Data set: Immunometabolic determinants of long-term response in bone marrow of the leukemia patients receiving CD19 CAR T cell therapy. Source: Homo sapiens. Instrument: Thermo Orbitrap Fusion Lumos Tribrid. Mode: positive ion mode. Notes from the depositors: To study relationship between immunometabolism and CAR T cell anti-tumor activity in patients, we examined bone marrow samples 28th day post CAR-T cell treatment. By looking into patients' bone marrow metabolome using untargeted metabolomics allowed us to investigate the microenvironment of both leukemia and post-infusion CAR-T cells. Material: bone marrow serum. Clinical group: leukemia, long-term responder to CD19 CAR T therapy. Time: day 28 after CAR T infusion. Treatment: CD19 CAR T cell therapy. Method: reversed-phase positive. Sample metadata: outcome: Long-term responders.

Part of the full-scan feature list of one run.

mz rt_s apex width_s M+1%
158.9613 2 3.1e7 8 3
186.9563 2 1.1e7 4 4
128.9508 2 8.5e6 4 2
371.1012 3 2.0e7 5 30
141.9586 3 1.8e7 3 3
113.9637 3 1.3e7 8 2
162.9981 3 1.1e7 2 4
355.0700 3 7.5e6 5 27
139.9822 4 3.0e7 27 3
371.1012 42 1.5e7 31 -
151.0352 50 1.1e7 2 -
128.0194 51 2.5e7 3 3
128.0193 53 2.5e7 4 3
110.0087 53 2.2e7 6 3
125.9863 53 6.9e6 6 4
147.1128 54 6.3e6 9 8
272.9445 55 6.0e6 5 -
974.8126 60 4.2e7 5 17
668.8700 60 3.8e7 5 11
736.8573 60 3.7e7 5 10
804.8445 60 3.2e7 5 15
872.8316 60 2.6e7 5 13
600.8826 60 2.6e7 5 10
1042.7997 60 2.5e7 5 18
940.8187 60 2.3e7 5 14
710.8505 60 2.0e7 5 23
676.8570 60 1.7e7 5 19
1008.8061 60 1.6e7 5 19
880.8189 60 1.4e7 5 19
1110.7870 60 1.4e7 5 21
642.8630 60 1.3e7 5 -
1076.7929 60 1.2e7 3 24
703.3653 60 9.3e6 5 -
737.3591 60 8.8e6 4 -
1178.7738 60 8.7e6 4 28
839.3397 60 8.4e6 5 14
771.3526 60 8.2e6 4 16
1144.7798 60 7.7e6 5 25
805.3464 60 7.6e6 5 62
907.3269 60 7.1e6 4 128
